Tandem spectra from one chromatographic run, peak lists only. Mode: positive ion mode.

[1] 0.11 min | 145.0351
84.9598: 100
122.0192: 85
102.9702: 31
120.9808: 20
121.9661: 10
97.0076: 7
56.9653: 4
85.9631: 2
62.9295: 2
118.9676: 2
138.9911: 2
145.0354: 2
135.0076: 1
86.9558: 1
116.9718: 1
100.1118: 1
125.9860: 1

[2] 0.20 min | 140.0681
140.0681: 100
74.0967: 66
116.9660: 49
116.9721: 36
100.0243: 21
118.0348: 11
56.9652: 8
114.0890: 7
80.9451: 6
57.9353: 6
111.9684: 6
118.9676: 5
129.9791: 4
117.9683: 4
70.9420: 3
98.9613: 3
117.9797: 3
88.9524: 2
82.0138: 2
125.9721: 2
98.9553: 2
112.9665: 2
75.1001: 2
59.9307: 2
115.9703: 1
130.9772: 1
115.9633: 1
114.9566: 1

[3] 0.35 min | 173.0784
173.0784: 100
149.9404: 47
148.9770: 30
150.0141: 25
90.9032: 17
122.0192: 15
131.9297: 12
130.9664: 10
125.9609: 9
86.0964: 8
107.9503: 5
167.9508: 5
132.0036: 5
149.9788: 4
89.9398: 4
149.9609: 3
71.9296: 3
146.9612: 3
99.0031: 2
128.9507: 2
150.9420: 2
108.9136: 2
123.9452: 2
132.1020: 2
90.9475: 1
167.9720: 1
72.9375: 1
151.0175: 1

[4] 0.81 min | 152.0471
152.0471: 100
128.0194: 49
59.0735: 30
58.0657: 18
111.9685: 17
129.0198: 16
100.0243: 15
129.9790: 8
105.0033: 7
84.9597: 7
97.0088: 5
146.0300: 5
122.0193: 4
120.9818: 4
88.0046: 4
70.9422: 4
110.0718: 4
56.9650: 4
92.9498: 3
145.0003: 3
66.0354: 3

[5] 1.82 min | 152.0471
152.0470: 100
59.0733: 37
128.0190: 34
58.0656: 19
111.9684: 15
105.0032: 15
100.0243: 14
129.0195: 10
146.0296: 10
129.9788: 7
118.0346: 7
130.0166: 4
88.0044: 4
70.9421: 4
84.9596: 4
107.9596: 3
123.0220: 3

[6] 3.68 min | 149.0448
122.0191: 100
125.9609: 77
130.9663: 50
107.9503: 46
99.0033: 31
149.0448: 28
89.9399: 26
132.0034: 24
97.0074: 17
91.0573: 16
71.9296: 16
88.9526: 13
105.0335: 12
90.9477: 6
93.0366: 6
120.0237: 5
73.0472: 4
106.9631: 4
72.9373: 3
105.9631: 3
121.0283: 3
104.0086: 3
75.0263: 3
140.0297: 3
128.0864: 2
80.9924: 2
82.9010: 2

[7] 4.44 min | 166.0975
84.9598: 100
102.9702: 30
120.9808: 20
143.9968: 8
138.9913: 3
125.9862: 3
56.9652: 2
162.0076: 1
142.9670: 1

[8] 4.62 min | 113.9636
71.0293: 100
80.0345: 37
72.9373: 34
90.9477: 18
96.0807: 16
91.0009: 8
108.9584: 7
90.0006: 6
100.0245: 6
99.0060: 5
55.9349: 4
90.0196: 4
62.0242: 4
72.0812: 4
113.9636: 4
100.0060: 4
60.9582: 3
91.0574: 3
97.0649: 3
81.0144: 2
79.0545: 2
68.0498: 2
69.0450: 2
69.0703: 1
70.0655: 1
97.0843: 1
70.0291: 1
59.0609: 1

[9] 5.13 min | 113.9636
71.0293: 100
80.0345: 35
72.9373: 23
90.9476: 13
96.0807: 9
91.0008: 8
99.0062: 5
90.0005: 5
108.9581: 4
100.0244: 4
100.0058: 4
113.9635: 3
62.0241: 3
72.0810: 2
60.9580: 2
79.0544: 2
90.0196: 2
55.9347: 1
59.0608: 1
69.0449: 1
68.0497: 1
97.0648: 1
69.0703: 1

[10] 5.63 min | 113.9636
71.0294: 100
72.9374: 37
80.0345: 31
90.9477: 22
99.0060: 10
90.0007: 9
91.0007: 9
108.9582: 7
100.0244: 5
113.9635: 5
96.0807: 5
100.0060: 4
72.0810: 3
62.0240: 2
69.0449: 1
59.0608: 1
81.0145: 1

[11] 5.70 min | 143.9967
79.0180: 100
88.0232: 85
121.9661: 33
84.9598: 26
122.0192: 19
56.9652: 15
70.0128: 11
102.9702: 8
120.9808: 5
62.9294: 5
97.0284: 4
103.9555: 3
81.0145: 3
120.0235: 2
80.0161: 2
97.0076: 2
91.0279: 2
90.0195: 2
85.0397: 2
116.9718: 1
100.0332: 1
85.0178: 1

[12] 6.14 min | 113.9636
71.0294: 100
80.0345: 34
72.9373: 25
90.9477: 15
90.0006: 12
99.0059: 11
91.0008: 9
100.0059: 7
108.9583: 5
100.0243: 4
96.0807: 3
113.9639: 3
69.0450: 2
59.0607: 2
72.0811: 1
62.0241: 1

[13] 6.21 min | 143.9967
79.0180: 100
88.0232: 77
121.9661: 21
84.9598: 19
56.9653: 13
122.0192: 13
70.0128: 12
102.9702: 5
97.0284: 4
62.9294: 4
120.9808: 3
81.0144: 2
90.0194: 2
103.9557: 2
80.0162: 1
120.0238: 1
91.0278: 1
116.9718: 1
97.0076: 1
85.0178: 1
85.0398: 1
100.0332: 1
89.0208: 1

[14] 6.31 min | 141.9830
79.0180: 100
88.0231: 86
70.0128: 10
56.9652: 10
113.9637: 5
97.0284: 5
118.9673: 5
131.9743: 3
72.9374: 3
90.9476: 2
94.0232: 1
120.0236: 1

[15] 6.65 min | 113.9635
71.0293: 100
80.0345: 34
72.9373: 12
99.0059: 12
91.0008: 11
90.0007: 10
90.9477: 8
100.0057: 6
100.0241: 5
96.0808: 3
113.9636: 3
62.0241: 3
108.9581: 3
69.0449: 2
59.0608: 2
82.0138: 2
72.0809: 1

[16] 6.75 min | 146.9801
123.9643: 100
124.0148: 30
64.9276: 21
146.9803: 8
105.9539: 7
142.0257: 4
84.9598: 4
122.0192: 3
102.9892: 3
92.0180: 3
83.0131: 2
121.9663: 1
97.0079: 1
122.9695: 1

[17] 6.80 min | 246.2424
246.2425: 100
176.9715: 62
194.9815: 25
124.0870: 23
146.9611: 13
128.9505: 8
204.9668: 7
194.9646: 4
182.7990: 3

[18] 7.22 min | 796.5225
184.0735: 100
86.0963: 41
162.9555: 38
545.8610: 6
382.9337: 5
94.8947: 5
236.1430: 5
299.1808: 5
738.4709: 5
245.1304: 4
104.1060: 4
68.9300: 4
61.9216: 4

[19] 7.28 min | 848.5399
146.9816: 100
86.0965: 48
597.4852: 26
780.5494: 18
721.4850: 16
598.4849: 4
57.0703: 4
95.0857: 4
502.3289: 4
67.0546: 3
81.0699: 3
69.0700: 3
109.1007: 3
545.8746: 3
71.0861: 3
184.0728: 3
465.2408: 3
104.1069: 3
499.5312: 3
322.0355: 2
92.0851: 2
85.1012: 2
72.0582: 2

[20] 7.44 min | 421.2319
421.2324: 100
146.9816: 36
321.1432: 31
221.0545: 12
203.0446: 6
86.0963: 5
341.1965: 3
338.2066: 2
322.1495: 2
334.1606: 2
337.2035: 2
319.1942: 2
125.0000: 1
339.2052: 1
279.7169: 1
249.9497: 1
54.0680: 1
164.8097: 1

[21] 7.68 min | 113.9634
71.0293: 100
80.0345: 33
90.0006: 15
91.0006: 11
99.0058: 11
100.0057: 10
100.0241: 5
72.9374: 5
90.9475: 5
59.0608: 3
69.0450: 3
62.0242: 3
96.0808: 2
94.0451: 2

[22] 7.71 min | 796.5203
184.0732: 100
86.0964: 40
162.9556: 36
737.4523: 7
146.9817: 6
124.9998: 6
185.0766: 4
71.0734: 2
796.5170: 2
104.1070: 2
251.7802: 2
575.5018: 2
186.0778: 2
109.1012: 2
90.1084: 2
261.0133: 1

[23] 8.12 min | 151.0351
88.0042: 100
97.0095: 86
111.0202: 28
115.9641: 24
87.0040: 23
133.9746: 16
128.0192: 12
138.9798: 12
78.9987: 8
106.0148: 7
131.9744: 6
69.0450: 5
113.9637: 5
100.0241: 5
109.0760: 4
110.0712: 4
83.0603: 4
116.9717: 4
96.0093: 4
134.0712: 4
67.9352: 4
146.0292: 3
140.9511: 3
124.0866: 3
105.0033: 3
126.9719: 2
99.0134: 2
118.0347: 2

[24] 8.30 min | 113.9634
71.0293: 100
80.0345: 33
99.0059: 24
90.0005: 18
91.0006: 12
100.0058: 9
72.9373: 5
100.0244: 4
90.9479: 3
96.0808: 3
59.0607: 3
69.0451: 2
62.0242: 2
79.0544: 2
68.0498: 2
72.0810: 1
108.0113: 1

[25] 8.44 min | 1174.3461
184.0732: 100
86.0965: 31
146.9817: 27
185.0768: 7
104.1070: 5
67.0545: 4
125.0000: 2
597.4878: 2
598.4913: 2
81.0700: 2
198.0900: 2
71.0858: 2
87.0997: 2
95.0857: 2
781.5572: 2
638.5167: 2
83.0854: 2
939.4107: 1
780.5583: 1
85.1005: 1
879.9554: 1
228.9278: 1
133.1549: 1
424.4216: 1
443.5114: 1
766.5001: 1
398.2968: 1
57.0703: 1

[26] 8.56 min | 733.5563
184.0732: 100
86.0964: 11
185.0767: 10
124.9997: 5
60.0812: 2
186.0779: 2
87.0997: 1
104.1071: 1

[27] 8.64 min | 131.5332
88.0042: 100
97.0094: 71
115.9639: 25
89.0018: 22
98.0071: 14
87.0040: 12
116.9720: 5
117.9593: 5
113.9635: 4
111.0201: 4
106.0146: 3
100.0142: 3
78.9988: 3
96.0091: 1

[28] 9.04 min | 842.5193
184.0733: 100
86.0965: 39
146.9815: 13
502.3284: 5
71.0731: 4
124.9997: 4
67.0544: 3

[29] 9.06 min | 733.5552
184.0731: 100
185.0767: 16
86.0964: 11
124.9997: 5
186.0776: 3
60.0811: 2
87.0996: 2
104.1068: 1

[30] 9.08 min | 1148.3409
184.0732: 100
146.9817: 21
86.0964: 19
185.0769: 6
124.9997: 5
597.4890: 4
780.5399: 2
598.4863: 1
87.0998: 1
67.0545: 1
198.0893: 1
81.0701: 1
575.5001: 1

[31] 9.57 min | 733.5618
184.0732: 100
185.0767: 13
86.0964: 11
124.9997: 5
60.0811: 3
186.0775: 2
87.0997: 2
104.1069: 1

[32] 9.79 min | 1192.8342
184.0731: 100
86.0964: 53
146.9815: 43
124.9995: 4
104.1070: 4
71.0731: 3
241.0313: 3
168.8032: 3
715.4529: 3

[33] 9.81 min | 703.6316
184.0732: 100
703.6312: 20
86.0964: 11
124.9996: 6
185.0764: 4
385.3299: 2
105.0698: 2
666.6069: 1
402.3580: 1
60.0811: 1

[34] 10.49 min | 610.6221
310.3087: 100
282.2784: 88
281.2951: 37
309.3260: 34
565.5671: 34
327.3353: 25
299.3055: 13
566.5696: 10
393.4413: 7
249.3092: 6
53.9442: 5

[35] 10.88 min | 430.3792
165.0909: 100
430.3798: 67
164.0831: 39
205.1222: 13
166.0943: 8
90.9765: 8
163.1116: 5
57.0703: 5
158.9644: 4
177.0909: 4
191.1065: 4
149.0962: 4
136.0882: 4
226.9509: 4
71.0857: 3
85.1011: 2
219.1384: 2
137.0964: 2
175.1118: 2
164.1145: 1
81.0700: 1
95.0855: 1
121.0647: 1
178.0962: 1
109.1012: 1
201.1268: 1
83.0855: 1

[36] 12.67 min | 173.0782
173.0784: 100
130.0610: 2
155.0641: 1
59.0609: 1
101.1154: 1
113.0710: 1
100.1120: 1
106.8990: 1
60.8900: 1

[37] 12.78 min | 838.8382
226.9516: 100
158.9642: 49
90.9766: 36
362.9265: 26
146.9819: 19
86.0965: 17
184.0733: 17
430.9126: 15
294.9377: 6
655.6183: 4
779.6161: 2
654.6130: 2
87.0997: 1
83.0857: 1
366.2286: 1
185.0760: 1
69.0701: 1
112.9371: 1

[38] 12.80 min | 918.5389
146.9817: 100
86.0964: 44
782.5615: 16
599.4976: 15
723.4927: 11
184.0733: 5
95.0853: 5
577.5179: 4
57.0703: 4
783.5635: 3
67.0545: 3
83.0857: 3
91.9298: 3
226.9523: 3
69.0702: 3
90.9763: 2
109.1017: 2
97.1007: 2
81.0699: 2
85.1015: 2
273.2867: 2

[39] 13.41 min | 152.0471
152.0471: 100
111.9682: 59
129.9787: 37
128.0192: 35
59.0733: 34
70.9420: 26
88.0044: 23
97.0095: 21
100.0242: 19
58.0656: 19
84.9597: 19
88.9523: 14
129.0201: 14
105.0033: 12
148.9768: 11
107.9596: 10
115.9638: 6
146.0298: 6
113.9635: 5
120.9808: 5
130.0170: 4
118.0349: 4
100.0140: 4
99.0033: 4
138.9797: 4
102.9702: 4
89.0020: 4
130.9662: 3

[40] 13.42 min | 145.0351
84.9597: 100
122.0191: 89
121.9660: 50
102.9701: 31
120.9807: 22
62.9293: 9
97.0075: 8
118.9672: 4
103.9555: 4
56.9652: 4
116.9719: 4
138.9911: 3
85.9631: 2
145.0350: 2
98.0963: 2
104.0086: 1
90.9476: 1
119.9749: 1
126.9717: 1
55.9348: 1
78.9970: 1
120.0236: 1
86.9558: 1

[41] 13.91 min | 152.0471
152.0470: 100
111.9681: 30
59.0733: 26
128.0192: 24
100.0243: 14
129.9789: 13
88.0043: 10
58.0656: 10
70.9421: 6
107.9599: 6
84.9596: 5
118.0349: 5
130.0165: 5
113.9636: 5
105.0031: 5
129.0199: 4
97.0093: 4
146.0299: 4
88.9524: 4
133.9748: 4
92.9491: 3
88.0232: 3
148.9771: 3
130.9663: 3
121.0368: 3
56.9654: 3
88.8952: 2
65.8847: 2

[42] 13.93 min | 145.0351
84.9597: 100
122.0191: 97
102.9702: 31
120.9808: 22
121.9661: 22
97.0076: 9
56.9652: 5
62.9294: 4
118.9674: 3
138.9915: 3
85.9629: 2
123.0227: 2
103.9552: 2
145.0349: 2
104.0085: 1
135.0076: 1
116.9718: 1
120.0237: 1
78.9970: 1

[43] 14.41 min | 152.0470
152.0469: 100
128.0189: 36
59.0734: 30
111.9681: 26
58.0656: 25
100.0242: 16
70.9421: 15
84.9597: 12
107.9600: 11
105.0031: 7
129.9792: 6
129.0203: 5
146.0298: 5
130.0172: 5
97.0089: 5
113.9633: 4
88.0046: 4
88.9520: 3
118.0349: 3
119.8840: 3

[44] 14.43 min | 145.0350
84.9597: 100
122.0191: 86
102.9702: 33
120.9807: 21
121.9660: 17
97.0075: 8
56.9652: 5
138.9915: 4
62.9294: 3
145.0354: 2
85.9629: 2
104.0086: 1
135.0075: 1
123.0224: 1
125.9863: 1
118.9671: 1
103.9553: 1
116.9720: 1
86.9557: 1

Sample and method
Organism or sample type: Homo sapiens
MS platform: Q Exactive
Material: serum (NIST SRM 1950)
Dose: dilution factor 125
Extract: 80% ethanol
Method: Kinetex 1.3 um C18
Title: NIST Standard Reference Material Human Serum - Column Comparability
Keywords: GNPS, NIST, Serum, Chromatography
Repository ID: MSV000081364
